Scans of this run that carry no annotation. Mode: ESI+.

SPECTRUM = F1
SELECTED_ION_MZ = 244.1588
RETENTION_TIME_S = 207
idx|m/z|height
1|130.064|26
2|144.035|11
3|146.062|12
4|158.058|12
5|159.063|100
6|162.053|14
7|172.073|11
8|173.080|25
9|175.060|14
10|184.081|13
11|185.075|10
12|188.065|11
13|198.090|11
14|242.153|25

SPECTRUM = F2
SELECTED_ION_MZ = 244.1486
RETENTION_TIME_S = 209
idx|m/z|height
1|146.055|28
2|158.060|27
3|159.067|100
4|160.072|23
5|162.053|23
6|163.053|24
7|172.073|66
8|173.078|24
9|175.061|34
10|176.068|32
11|184.074|32
12|197.089|21
13|198.084|19
14|212.105|34

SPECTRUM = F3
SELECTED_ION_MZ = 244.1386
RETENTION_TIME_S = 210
idx|m/z|height
1|116.048|21
2|158.059|33
3|159.069|100
4|160.067|20
5|162.056|26
6|172.073|46
7|173.079|23
8|175.063|29
9|184.075|29
10|185.084|22
11|186.063|25
12|198.092|17
13|212.115|22
14|216.099|25

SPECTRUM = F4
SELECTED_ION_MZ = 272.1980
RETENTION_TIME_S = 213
idx|m/z|height
1|130.064|11
2|146.066|13
3|158.054|16
4|159.068|86
5|160.072|18
6|172.075|29
7|173.084|20
8|175.062|11
9|183.069|11
10|184.072|32
11|186.083|11
12|256.165|14
13|270.183|78
14|272.199|100

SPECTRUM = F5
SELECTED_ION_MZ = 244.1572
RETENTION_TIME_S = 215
idx|m/z|height
1|130.063|12
2|158.062|14
3|159.068|100
4|160.080|10
5|172.075|37
6|173.075|10
7|174.058|10
8|175.064|19
9|176.065|13
10|177.047|10
11|184.076|47
12|185.081|43
13|186.057|31
14|242.157|15

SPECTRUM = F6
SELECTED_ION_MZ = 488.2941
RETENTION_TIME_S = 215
idx|m/z|height
1|253.139|11
2|258.153|8
3|260.164|19
4|261.163|10
5|309.147|6
6|310.887|7
7|334.097|7
8|378.124|9
9|387.226|9
10|413.257|12
11|414.274|6
12|470.289|22
13|486.263|6
14|488.298|100

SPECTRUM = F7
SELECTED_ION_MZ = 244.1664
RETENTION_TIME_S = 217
idx|m/z|height
1|144.058|4
2|146.058|9
3|159.067|87
4|160.080|7
5|162.055|4
6|168.080|4
7|172.077|27
8|173.079|5
9|175.061|10
10|184.077|20
11|185.086|6
12|186.093|8
13|242.154|28
14|244.170|100

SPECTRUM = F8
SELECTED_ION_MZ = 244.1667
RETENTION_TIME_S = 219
idx|m/z|height
1|146.063|10
2|147.063|7
3|158.052|10
4|159.068|49
5|160.069|8
6|172.077|23
7|173.080|6
8|174.052|6
9|175.063|20
10|184.075|18
11|185.085|10
12|188.070|14
13|242.161|6
14|244.169|100

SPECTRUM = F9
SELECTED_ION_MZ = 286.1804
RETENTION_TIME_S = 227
idx|m/z|height
1|158.057|20
2|159.066|100
3|160.078|26
4|172.077|52
5|173.086|17
6|184.077|41
7|185.089|16
8|186.056|22
9|198.091|23
10|199.071|18
11|202.085|17
12|203.090|19
13|270.183|98
14|286.181|86

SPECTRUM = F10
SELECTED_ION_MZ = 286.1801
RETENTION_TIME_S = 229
idx|m/z|height
1|159.066|85
2|160.074|21
3|172.074|29
4|174.057|14
5|175.063|37
6|176.073|15
7|183.069|14
8|184.075|27
9|185.080|16
10|198.089|52
11|199.094|13
12|270.186|80
13|271.187|17
14|286.179|100

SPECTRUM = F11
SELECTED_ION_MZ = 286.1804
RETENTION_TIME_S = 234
idx|m/z|height
1|158.057|14
2|159.066|61
3|162.056|27
4|172.075|23
5|175.062|17
6|176.067|9
7|183.067|15
8|184.074|36
9|185.081|15
10|198.090|48
11|199.093|17
12|200.092|9
13|270.188|17
14|286.182|100

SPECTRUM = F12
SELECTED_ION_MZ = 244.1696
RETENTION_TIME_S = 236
idx|m/z|height
1|145.051|3
2|159.068|69
3|160.070|7
4|168.082|7
5|172.075|22
6|173.082|8
7|175.062|4
8|184.076|34
9|185.083|23
10|186.087|6
11|187.091|3
12|188.068|3
13|242.155|23
14|244.171|100

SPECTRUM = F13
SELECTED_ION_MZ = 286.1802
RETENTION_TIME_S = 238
idx|m/z|height
1|146.061|24
2|158.063|42
3|159.069|100
4|160.071|25
5|162.051|22
6|172.074|27
7|173.076|19
8|175.066|25
9|183.066|31
10|184.078|44
11|198.089|65
12|199.094|35
13|226.123|38
14|270.185|22

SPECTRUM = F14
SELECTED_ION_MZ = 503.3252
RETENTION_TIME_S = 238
idx|m/z|height
1|153.127|4
2|242.156|7
3|244.171|100
4|245.172|23
5|258.149|9
6|260.164|43
7|261.171|6

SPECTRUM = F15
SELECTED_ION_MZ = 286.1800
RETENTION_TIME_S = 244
idx|m/z|height
1|158.059|36
2|159.068|100
3|162.058|31
4|172.078|23
5|175.063|51
6|176.066|13
7|183.068|25
8|184.075|51
9|185.079|13
10|186.061|35
11|198.091|59
12|200.074|34
13|212.105|27
14|286.182|97

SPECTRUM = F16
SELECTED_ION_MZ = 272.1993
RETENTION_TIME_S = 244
idx|m/z|height
1|159.068|45
2|160.075|4
3|168.079|4
4|172.074|32
5|173.082|3
6|175.061|4
7|184.076|24
8|185.084|14
9|186.088|8
10|188.076|3
11|199.095|3
12|200.100|4
13|270.185|48
14|272.201|100

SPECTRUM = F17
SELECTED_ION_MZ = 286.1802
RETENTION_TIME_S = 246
idx|m/z|height
1|158.058|14
2|159.069|72
3|160.073|26
4|162.055|42
5|172.074|34
6|175.063|48
7|176.069|12
8|184.075|51
9|185.081|11
10|186.063|24
11|188.067|21
12|198.092|40
13|202.089|11
14|286.179|100

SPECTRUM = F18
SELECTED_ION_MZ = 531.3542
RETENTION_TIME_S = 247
idx|m/z|height
1|159.073|7
2|172.071|6
3|256.181|6
4|258.148|8
5|260.166|77
6|261.166|11
7|262.168|5
8|270.186|85
9|271.187|31
10|272.200|100
11|273.200|19
12|274.180|20
13|275.188|6
14|506.847|5

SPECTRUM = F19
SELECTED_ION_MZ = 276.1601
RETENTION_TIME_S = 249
idx|m/z|height
1|146.063|16
2|158.060|8
3|159.068|28
4|160.070|11
5|162.052|11
6|172.074|12
7|175.061|79
8|176.071|9
9|186.087|16
10|188.069|17
11|189.072|12
12|273.207|13
13|274.181|100
14|276.159|23

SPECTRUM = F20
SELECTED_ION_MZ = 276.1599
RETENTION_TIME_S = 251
idx|m/z|height
1|147.064|12
2|159.067|38
3|162.057|13
4|172.074|12
5|173.087|8
6|175.063|67
7|176.067|10
8|186.088|17
9|188.069|30
10|189.074|8
11|202.085|11
12|273.203|10
13|274.184|100
14|276.162|22

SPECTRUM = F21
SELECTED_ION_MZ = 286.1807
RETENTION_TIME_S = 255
idx|m/z|height
1|146.061|9
2|158.060|15
3|159.067|83
4|160.072|11
5|162.056|27
6|172.077|19
7|174.053|9
8|175.062|29
9|184.075|32
10|185.082|13
11|186.084|22
12|198.091|37
13|212.106|14
14|286.181|100

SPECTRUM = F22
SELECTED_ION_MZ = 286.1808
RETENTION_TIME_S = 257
idx|m/z|height
1|158.060|10
2|159.068|65
3|160.075|8
4|162.055|17
5|172.075|19
6|175.063|28
7|183.068|13
8|184.075|34
9|185.081|8
10|186.078|10
11|188.069|13
12|198.091|36
13|212.104|8
14|286.181|100

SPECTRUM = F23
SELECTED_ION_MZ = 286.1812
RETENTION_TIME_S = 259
idx|m/z|height
1|146.059|9
2|158.058|15
3|159.067|61
4|162.056|20
5|172.076|27
6|175.063|20
7|183.066|19
8|184.075|30
9|185.082|13
10|188.070|13
11|198.091|37
12|199.097|8
13|212.106|10
14|286.182|100

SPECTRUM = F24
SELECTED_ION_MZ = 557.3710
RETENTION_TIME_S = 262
idx|m/z|height
1|159.065|7
2|185.084|7
3|240.148|7
4|270.186|72
5|271.190|9
6|272.202|100
7|273.206|23
8|274.185|9
9|284.199|7
10|286.178|80
11|287.180|14
12|288.197|42
13|289.205|12
14|372.986|6

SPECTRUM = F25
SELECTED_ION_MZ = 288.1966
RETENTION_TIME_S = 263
idx|m/z|height
1|147.064|4
2|158.061|7
3|159.068|42
4|160.071|6
5|162.055|13
6|172.076|11
7|175.062|19
8|183.069|6
9|184.076|14
10|185.082|5
11|186.085|14
12|198.091|13
13|286.181|36
14|288.197|100

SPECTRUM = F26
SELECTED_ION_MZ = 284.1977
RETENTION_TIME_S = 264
idx|m/z|height
1|146.059|21
2|158.061|25
3|159.068|70
4|162.054|31
5|172.075|34
6|174.055|20
7|175.063|30
8|183.069|40
9|184.076|94
10|185.083|33
11|186.060|42
12|198.092|100
13|212.104|26
14|284.198|39

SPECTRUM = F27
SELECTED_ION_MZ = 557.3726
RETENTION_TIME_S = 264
idx|m/z|height
1|185.082|6
2|198.087|6
3|270.187|100
4|271.189|34
5|272.202|94
6|273.206|14
7|274.179|12
8|284.203|9
9|286.182|70
10|287.181|9
11|288.196|69
12|289.198|10
13|298.215|7

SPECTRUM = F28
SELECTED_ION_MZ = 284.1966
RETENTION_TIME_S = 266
idx|m/z|height
1|146.059|21
2|158.060|20
3|159.068|58
4|162.055|24
5|172.075|30
6|175.063|32
7|183.066|26
8|184.075|61
9|185.081|19
10|186.057|31
11|188.072|17
12|198.090|100
13|199.095|18
14|240.137|19

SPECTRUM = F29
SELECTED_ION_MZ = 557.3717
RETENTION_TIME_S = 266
idx|m/z|height
1|270.186|100
2|271.192|20
3|272.202|75
4|273.204|13
5|284.196|9
6|285.210|5
7|286.182|37
8|287.181|7
9|288.198|40
10|289.199|8

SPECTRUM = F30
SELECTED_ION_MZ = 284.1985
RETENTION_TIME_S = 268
idx|m/z|height
1|158.059|26
2|159.068|84
3|172.074|38
4|174.055|27
5|175.062|56
6|183.068|37
7|184.075|100
8|185.081|26
9|186.056|58
10|188.071|33
11|198.091|96
12|212.107|23
13|240.139|24
14|284.199|49

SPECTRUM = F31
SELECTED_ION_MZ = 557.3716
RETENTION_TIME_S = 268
idx|m/z|height
1|159.069|5
2|270.186|100
3|271.187|22
4|272.201|88
5|273.209|8
6|284.195|5
7|286.179|46
8|287.188|6
9|288.195|67
10|289.206|17
11|299.221|4

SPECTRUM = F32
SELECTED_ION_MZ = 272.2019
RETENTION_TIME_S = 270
idx|m/z|height
1|158.061|2
2|159.068|44
3|160.071|8
4|168.081|7
5|172.076|20
6|173.082|4
7|175.064|6
8|184.076|34
9|185.083|20
10|186.088|8
11|188.071|3
12|198.091|2
13|270.186|40
14|272.202|100

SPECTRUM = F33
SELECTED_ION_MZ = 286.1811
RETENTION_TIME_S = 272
idx|m/z|height
1|158.060|16
2|159.068|66
3|162.054|22
4|172.075|21
5|175.062|28
6|183.067|14
7|184.076|34
8|185.081|11
9|186.084|19
10|188.070|9
11|198.091|44
12|199.094|9
13|240.138|8
14|286.181|100

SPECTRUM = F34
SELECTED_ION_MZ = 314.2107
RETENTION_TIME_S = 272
idx|m/z|height
1|146.063|19
2|158.062|24
3|159.071|31
4|162.050|10
5|172.076|27
6|176.068|11
7|183.069|13
8|184.077|53
9|186.088|14
10|188.071|15
11|196.064|10
12|225.110|9
13|296.201|12
14|314.211|100

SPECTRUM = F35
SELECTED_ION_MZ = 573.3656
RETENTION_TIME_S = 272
idx|m/z|height
1|284.199|5
2|286.180|100
3|287.181|17
4|288.196|48
5|289.198|5

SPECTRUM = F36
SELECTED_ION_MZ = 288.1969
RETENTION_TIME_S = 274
idx|m/z|height
1|158.060|6
2|159.068|29
3|160.073|5
4|162.056|10
5|172.075|10
6|175.063|18
7|183.068|6
8|184.075|14
9|185.081|7
10|186.082|11
11|188.070|7
12|198.092|16
13|286.181|37
14|288.197|100

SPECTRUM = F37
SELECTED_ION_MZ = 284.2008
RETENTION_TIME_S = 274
idx|m/z|height
1|146.061|18
2|158.060|23
3|159.068|63
4|162.053|20
5|172.075|27
6|175.062|28
7|183.069|43
8|184.075|81
9|185.082|29
10|186.057|62
11|198.091|100
12|212.107|23
13|226.123|17
14|284.202|50

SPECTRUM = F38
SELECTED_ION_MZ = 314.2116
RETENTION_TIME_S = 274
idx|m/z|height
1|158.063|24
2|159.067|51
3|160.069|15
4|172.077|23
5|174.079|11
6|175.060|42
7|183.068|11
8|184.072|23
9|185.080|11
10|188.069|9
11|213.116|13
12|216.103|9
13|312.202|10
14|314.214|100

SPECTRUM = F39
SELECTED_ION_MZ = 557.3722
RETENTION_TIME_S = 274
idx|m/z|height
1|159.068|5
2|172.071|4
3|270.185|100
4|271.190|19
5|272.200|100
6|273.201|13
7|284.197|13
8|286.181|76
9|287.186|13
10|288.195|42
11|289.199|7

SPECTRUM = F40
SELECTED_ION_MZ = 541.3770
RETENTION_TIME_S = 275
idx|m/z|height
1|270.186|100
2|271.189|25
3|272.202|78
4|273.203|13

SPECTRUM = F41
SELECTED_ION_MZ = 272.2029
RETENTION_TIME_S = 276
idx|m/z|height
1|159.069|34
2|160.072|5
3|168.080|2
4|172.076|21
5|173.081|4
6|184.076|10
7|185.082|7
8|186.089|4
9|270.186|12
10|272.203|100

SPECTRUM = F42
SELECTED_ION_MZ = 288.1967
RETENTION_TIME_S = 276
idx|m/z|height
1|146.060|4
2|158.059|4
3|159.068|25
4|160.072|4
5|162.056|9
6|172.075|8
7|175.063|20
8|176.067|4
9|183.068|5
10|184.075|9
11|188.070|6
12|198.090|11
13|286.182|28
14|288.197|100

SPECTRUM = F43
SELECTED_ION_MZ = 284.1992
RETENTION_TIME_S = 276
idx|m/z|height
1|146.059|24
2|159.068|57
3|162.055|18
4|172.076|22
5|174.055|19
6|175.061|68
7|183.069|27
8|184.075|69
9|185.082|25
10|186.055|95
11|188.071|27
12|198.092|100
13|212.108|26
14|284.203|40

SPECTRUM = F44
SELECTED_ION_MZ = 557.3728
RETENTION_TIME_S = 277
idx|m/z|height
1|270.187|28
2|271.189|12
3|272.201|100
4|273.203|19
5|286.183|23
6|288.195|39
7|289.197|5
8|298.216|5

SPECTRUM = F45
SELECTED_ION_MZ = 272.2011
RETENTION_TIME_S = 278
idx|m/z|height
1|159.069|33
2|160.070|4
3|168.084|2
4|172.075|14
5|173.079|5
6|175.061|3
7|184.076|15
8|185.081|12
9|186.077|2
10|188.069|3
11|198.089|2
12|270.187|19
13|272.201|100

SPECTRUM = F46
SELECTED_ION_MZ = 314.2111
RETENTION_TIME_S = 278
idx|m/z|height
1|158.060|15
2|159.068|60
3|160.071|14
4|162.051|11
5|172.076|24
6|173.077|16
7|175.060|26
8|176.074|13
9|184.076|25
10|185.083|12
11|186.088|11
12|198.089|11
13|312.195|11
14|314.211|100

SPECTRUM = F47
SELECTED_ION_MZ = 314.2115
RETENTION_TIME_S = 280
idx|m/z|height
1|158.056|19
2|159.068|52
3|160.071|17
4|162.055|20
5|172.075|35
6|174.055|10
7|175.062|28
8|176.069|11
9|184.077|20
10|188.070|9
11|198.091|12
12|216.107|9
13|296.200|15
14|314.211|100

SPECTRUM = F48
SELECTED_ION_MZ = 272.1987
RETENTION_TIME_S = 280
idx|m/z|height
1|159.067|45
2|160.076|4
3|168.079|3
4|172.074|16
5|173.079|4
6|174.057|2
7|175.060|17
8|176.065|2
9|184.076|24
10|185.081|14
11|186.065|13
12|188.070|8
13|270.184|46
14|272.201|100

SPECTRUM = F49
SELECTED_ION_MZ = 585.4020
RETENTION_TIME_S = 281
idx|m/z|height
1|288.196|68
2|289.208|7
3|296.203|11
4|298.217|100
5|299.218|12
6|300.196|11
7|410.715|4

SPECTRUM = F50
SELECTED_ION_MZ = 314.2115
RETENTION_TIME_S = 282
idx|m/z|height
1|158.060|13
2|159.068|41
3|160.072|10
4|162.054|15
5|172.077|25
6|175.062|14
7|184.073|14
8|188.072|9
9|198.091|8
10|202.085|5
11|210.092|5
12|216.101|8
13|296.199|12
14|314.213|100

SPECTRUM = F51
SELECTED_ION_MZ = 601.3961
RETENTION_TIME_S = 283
idx|m/z|height
1|288.196|49
2|289.197|8
3|312.199|11
4|314.212|100
5|315.217|11

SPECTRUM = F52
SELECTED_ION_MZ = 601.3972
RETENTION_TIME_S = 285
idx|m/z|height
1|158.054|6
2|159.066|8
3|173.078|5
4|288.196|30
5|289.196|7
6|298.215|5
7|312.194|6
8|313.226|5
9|314.100|4
10|314.211|100
11|315.213|24

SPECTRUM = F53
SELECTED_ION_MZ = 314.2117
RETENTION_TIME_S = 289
idx|m/z|height
1|158.059|12
2|159.067|40
3|160.072|9
4|162.055|10
5|172.076|26
6|175.062|23
7|176.065|9
8|183.068|10
9|184.076|30
10|185.081|10
11|188.071|9
12|198.091|11
13|312.206|7
14|314.212|100

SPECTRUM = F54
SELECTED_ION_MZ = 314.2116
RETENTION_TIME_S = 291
idx|m/z|height
1|146.061|10
2|158.061|11
3|159.068|41
4|160.071|10
5|172.076|27
6|174.056|9
7|175.061|24
8|184.075|15
9|185.082|7
10|188.073|15
11|198.091|9
12|216.099|13
13|296.203|9
14|314.213|100

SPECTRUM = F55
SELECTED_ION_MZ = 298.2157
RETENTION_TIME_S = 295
idx|m/z|height
1|159.067|30
2|160.071|5
3|168.080|5
4|172.074|26
5|173.082|8
6|174.052|3
7|184.076|14
8|185.082|10
9|186.091|6
10|196.072|4
11|198.094|8
12|200.119|3
13|296.205|9
14|298.219|100

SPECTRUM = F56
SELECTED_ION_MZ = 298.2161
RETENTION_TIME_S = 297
idx|m/z|height
1|145.049|2
2|159.068|29
3|160.078|4
4|172.074|19
5|173.078|5
6|183.071|2
7|184.075|30
8|185.081|24
9|186.089|9
10|196.075|3
11|198.091|4
12|210.090|6
13|296.203|4
14|298.217|100

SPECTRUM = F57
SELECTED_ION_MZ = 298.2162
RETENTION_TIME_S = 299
idx|m/z|height
1|159.068|30
2|160.070|3
3|168.083|3
4|172.074|16
5|173.079|4
6|184.075|23
7|185.082|19
8|186.087|11
9|198.088|3
10|199.096|3
11|210.088|5
12|214.119|2
13|296.201|4
14|298.217|100

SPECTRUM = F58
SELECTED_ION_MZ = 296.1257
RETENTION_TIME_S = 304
idx|m/z|height
1|74.015|4
2|145.047|5
3|159.068|36
4|168.085|26
5|170.062|4
6|172.075|28
7|173.082|9
8|181.048|5
9|184.078|100
10|185.083|92
11|186.089|11
12|198.089|9
13|227.094|4

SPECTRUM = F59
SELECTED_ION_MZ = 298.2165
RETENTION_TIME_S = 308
idx|m/z|height
1|130.063|1
2|159.068|20
3|160.073|2
4|168.082|5
5|172.077|11
6|173.081|2
7|184.076|21
8|185.083|20
9|186.089|5
10|187.092|1
11|198.092|3
12|199.095|2
13|298.217|100

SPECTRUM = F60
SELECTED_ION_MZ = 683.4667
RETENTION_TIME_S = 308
idx|m/z|height
1|125.097|6
2|153.131|19
3|163.151|17
4|171.138|10
5|172.096|5
6|182.164|6
7|183.095|7
8|199.165|7
9|200.101|6
10|307.152|8
11|353.230|100
12|354.230|31
13|355.237|7
14|395.271|18

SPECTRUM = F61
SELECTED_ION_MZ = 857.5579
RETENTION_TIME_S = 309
idx|m/z|height
1|211.129|9
2|357.189|12
3|381.257|9
4|527.318|100
5|528.322|41
6|529.329|9

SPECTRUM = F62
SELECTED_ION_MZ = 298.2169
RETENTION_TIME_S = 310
idx|m/z|height
1|159.068|23
2|160.072|2
3|168.079|7
4|172.076|20
5|173.080|4
6|184.076|31
7|185.083|24
8|186.090|11
9|198.090|3
10|199.097|2
11|298.217|100

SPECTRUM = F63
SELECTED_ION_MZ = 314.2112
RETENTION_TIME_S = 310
idx|m/z|height
1|146.060|6
2|158.058|5
3|159.067|35
4|162.057|7
5|172.075|9
6|174.057|9
7|175.063|23
8|184.074|16
9|185.088|5
10|186.088|14
11|188.071|18
12|198.090|11
13|312.203|7
14|314.211|100

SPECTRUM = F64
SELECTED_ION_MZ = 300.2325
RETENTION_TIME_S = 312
idx|m/z|height
1|159.068|22
2|160.072|3
3|168.077|1
4|172.076|12
5|173.081|3
6|184.076|8
7|185.082|6
8|186.088|2
9|298.217|22
10|300.233|100

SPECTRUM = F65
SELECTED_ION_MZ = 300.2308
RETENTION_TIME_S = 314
idx|m/z|height
1|130.067|2
2|159.065|36
3|160.068|3
4|168.073|3
5|172.074|11
6|173.080|5
7|175.065|3
8|184.076|17
9|185.083|10
10|215.087|4
11|235.078|3
12|242.167|2
13|298.217|38
14|300.232|100

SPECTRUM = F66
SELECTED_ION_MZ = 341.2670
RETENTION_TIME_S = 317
idx|m/z|height
1|144.043|34
2|159.069|100
3|172.076|68
4|173.093|31
5|184.075|59
6|186.041|39
7|196.076|34
8|198.091|40
9|199.093|48
10|210.094|28
11|214.119|31
12|224.107|52
13|297.141|37
14|325.241|39

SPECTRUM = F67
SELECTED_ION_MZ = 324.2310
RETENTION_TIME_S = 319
idx|m/z|height
1|159.068|23
2|160.075|7
3|168.081|5
4|172.075|47
5|173.080|7
6|183.068|10
7|184.076|30
8|185.080|9
9|186.091|17
10|198.091|37
11|199.098|10
12|210.091|4
13|256.175|4
14|324.232|100

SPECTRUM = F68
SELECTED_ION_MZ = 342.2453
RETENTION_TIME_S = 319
idx|m/z|height
1|159.068|43
2|160.072|12
3|172.076|21
4|173.083|7
5|175.063|9
6|176.069|8
7|184.073|14
8|197.079|9
9|198.090|9
10|214.088|9
11|244.134|9
12|324.232|9
13|340.224|16
14|342.244|100

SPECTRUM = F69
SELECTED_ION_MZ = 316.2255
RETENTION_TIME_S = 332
idx|m/z|height
1|146.059|19
2|147.057|6
3|158.054|6
4|162.054|11
5|174.052|10
6|175.063|73
7|186.057|40
8|188.069|53
9|189.071|11
10|197.074|6
11|198.086|10
12|296.339|7
13|314.211|100
14|316.223|71

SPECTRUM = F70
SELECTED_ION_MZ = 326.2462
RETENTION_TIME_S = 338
idx|m/z|height
1|146.051|20
2|159.069|21
3|160.080|18
4|172.061|10
5|175.060|8
6|180.065|8
7|184.074|27
8|185.078|14
9|190.033|16
10|203.096|8
11|214.115|9
12|223.916|10
13|324.290|7
14|326.246|100

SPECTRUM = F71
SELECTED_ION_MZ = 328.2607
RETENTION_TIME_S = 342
idx|m/z|height
1|119.082|4
2|120.044|4
3|128.058|4
4|159.069|17
5|172.071|7
6|184.076|15
7|185.078|6
8|186.092|7
9|215.096|4
10|227.132|4
11|243.169|4
12|273.154|4
13|326.246|39
14|328.263|100

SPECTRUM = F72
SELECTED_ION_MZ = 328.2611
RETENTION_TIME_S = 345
idx|m/z|height
1|159.067|39
2|172.071|12
3|173.087|4
4|175.033|4
5|183.069|4
6|184.075|28
7|184.149|3
8|185.082|18
9|186.090|4
10|194.835|4
11|243.060|4
12|256.156|4
13|326.248|75
14|328.263|100

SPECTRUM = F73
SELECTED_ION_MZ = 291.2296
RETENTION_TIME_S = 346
idx|m/z|height
1|91.051|10
2|146.062|10
3|147.065|8
4|158.062|9
5|159.047|10
6|160.076|9
7|171.061|10
8|175.069|7
9|176.062|11
10|188.070|13
11|200.101|8
12|212.078|7
13|288.195|100
14|289.200|89

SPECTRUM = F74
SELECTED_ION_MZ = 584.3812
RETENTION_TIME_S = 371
idx|m/z|height
1|133.083|19
2|197.083|14
3|237.137|13
4|270.185|15
5|293.231|12
6|381.234|14
7|384.184|14
8|385.206|65
9|386.224|14
10|437.315|21
11|438.330|17
12|509.318|13
13|581.369|26
14|584.377|100

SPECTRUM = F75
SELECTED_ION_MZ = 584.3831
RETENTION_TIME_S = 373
idx|m/z|height
1|161.130|8
2|176.065|9
3|187.075|8
4|211.141|14
5|239.158|39
6|287.172|10
7|299.199|8
8|327.120|8
9|357.184|11
10|386.211|9
11|437.323|28
12|443.764|9
13|564.351|9
14|584.386|100

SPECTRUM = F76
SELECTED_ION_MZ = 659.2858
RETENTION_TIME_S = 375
idx|m/z|height
1|250.066|5
2|344.240|8
3|436.171|6
4|582.244|5
5|659.294|100

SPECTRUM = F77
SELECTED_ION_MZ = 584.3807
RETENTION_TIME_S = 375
idx|m/z|height
1|85.095|10
2|168.172|9
3|200.065|10
4|229.144|8
5|239.158|20
6|241.146|9
7|288.189|10
8|296.197|13
9|385.220|36
10|437.320|33
11|438.330|10
12|563.361|12
13|566.359|12
14|584.379|100

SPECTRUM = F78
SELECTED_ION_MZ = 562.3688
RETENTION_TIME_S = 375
idx|m/z|height
1|83.049|8
2|107.087|5
3|111.113|6
4|157.118|5
5|163.151|23
6|181.161|17
7|182.165|7
8|199.171|13
9|213.165|4
10|277.162|4
11|286.190|4
12|422.240|5
13|559.402|4
14|562.366|100

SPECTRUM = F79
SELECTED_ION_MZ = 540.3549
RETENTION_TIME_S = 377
idx|m/z|height
1|198.069|8
2|258.144|10
3|283.261|12
4|285.167|6
5|286.180|12
6|303.104|9
7|305.116|11
8|340.319|8
9|341.335|18
10|377.196|7
11|379.217|6
12|488.998|11
13|537.345|7
14|540.359|100

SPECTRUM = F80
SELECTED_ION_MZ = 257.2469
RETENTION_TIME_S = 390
idx|m/z|height
1|146.075|32
2|147.069|20
3|158.062|35
4|159.057|21
5|173.084|31
6|175.062|100
7|184.070|38
8|186.053|82
9|198.912|45
10|201.076|24

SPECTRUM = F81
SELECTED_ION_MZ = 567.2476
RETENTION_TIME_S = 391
idx|m/z|height
1|123.115|8
2|184.131|9
3|265.248|8
4|266.068|20
5|268.177|8
6|282.278|10
7|284.282|13
8|286.187|13
9|294.060|100
10|295.067|27
11|301.164|9
12|368.356|13
13|400.037|9
14|567.250|17

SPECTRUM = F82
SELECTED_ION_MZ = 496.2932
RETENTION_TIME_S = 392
idx|m/z|height
1|116.051|6
2|172.114|23
3|210.077|17
4|234.032|7
5|312.327|7
6|339.325|9
7|352.126|7
8|354.100|7
9|357.202|7
10|357.305|7
11|361.213|7
12|395.156|8
13|476.143|7
14|496.290|100

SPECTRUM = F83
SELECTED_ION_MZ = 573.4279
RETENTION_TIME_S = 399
idx|m/z|height
1|91.051|8
2|102.090|7
3|175.060|9
4|186.077|9
5|260.165|8
6|268.179|8
7|270.183|16
8|271.187|9
9|286.179|16
10|287.183|8
11|288.199|17
12|315.153|8
13|343.109|14
14|573.429|100

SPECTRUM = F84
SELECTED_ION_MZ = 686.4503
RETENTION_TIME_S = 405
idx|m/z|height
1|133.091|9
2|155.095|12
3|186.074|10
4|246.161|10
5|260.186|9
6|285.263|9
7|286.190|15
8|288.221|7
9|357.130|8
10|362.292|11
11|402.399|9
12|431.166|8
13|435.971|8
14|686.455|100

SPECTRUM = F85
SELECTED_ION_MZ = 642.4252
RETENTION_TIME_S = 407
idx|m/z|height
1|89.061|9
2|95.085|8
3|133.083|10
4|169.189|9
5|260.150|12
6|261.163|11
7|284.187|10
8|286.189|8
9|300.191|11
10|397.173|10
11|411.308|8
12|533.358|9
13|640.201|10
14|642.425|100

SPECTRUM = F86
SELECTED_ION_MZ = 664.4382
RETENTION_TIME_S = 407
idx|m/z|height
1|80.050|8
2|133.090|6
3|166.086|9
4|167.181|6
5|222.877|5
6|260.175|6
7|274.250|7
8|287.182|5
9|288.199|8
10|465.259|6
11|553.341|5
12|594.238|6
13|642.703|6
14|664.438|100

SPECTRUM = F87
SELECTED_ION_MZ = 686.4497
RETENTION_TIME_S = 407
idx|m/z|height
1|95.085|9
2|175.051|8
3|186.056|9
4|215.133|8
5|258.153|10
6|287.182|15
7|288.198|17
8|304.180|13
9|347.285|9
10|397.287|8
11|425.282|9
12|642.913|9
13|654.358|9
14|686.442|100

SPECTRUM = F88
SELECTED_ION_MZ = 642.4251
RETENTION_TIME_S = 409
idx|m/z|height
1|127.143|5
2|129.991|6
3|177.110|4
4|259.117|4
5|260.170|3
6|266.131|3
7|284.123|5
8|286.168|12
9|315.206|4
10|429.234|4
11|510.310|4
12|515.435|4
13|551.274|4
14|642.426|100

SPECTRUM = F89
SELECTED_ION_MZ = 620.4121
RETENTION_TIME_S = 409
idx|m/z|height
1|144.081|6
2|210.114|5
3|241.968|4
4|277.214|4
5|284.273|5
6|344.842|3
7|400.840|3
8|563.554|7
9|580.736|4
10|589.452|3
11|599.377|5
12|613.346|4
13|617.421|4
14|620.412|100

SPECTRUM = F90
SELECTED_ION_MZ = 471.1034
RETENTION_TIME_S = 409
idx|m/z|height
1|102.091|10
2|116.053|46
3|158.969|8
4|172.116|100
5|174.108|13
6|265.954|7
7|286.038|7
8|311.293|60
9|312.297|10
10|328.308|9
11|368.351|96
12|369.351|12
13|468.444|19
14|469.442|9

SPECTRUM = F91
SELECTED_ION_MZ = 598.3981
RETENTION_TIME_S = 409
idx|m/z|height
1|144.074|7
2|175.060|4
3|210.049|5
4|256.170|5
5|260.159|5
6|272.206|5
7|296.201|5
8|307.312|7
9|312.237|5
10|313.105|5
11|314.214|15
12|563.365|5
13|581.404|5
14|598.394|100

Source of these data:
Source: Pseudomonas aeruginosa
Instrument: microTOF LC
Study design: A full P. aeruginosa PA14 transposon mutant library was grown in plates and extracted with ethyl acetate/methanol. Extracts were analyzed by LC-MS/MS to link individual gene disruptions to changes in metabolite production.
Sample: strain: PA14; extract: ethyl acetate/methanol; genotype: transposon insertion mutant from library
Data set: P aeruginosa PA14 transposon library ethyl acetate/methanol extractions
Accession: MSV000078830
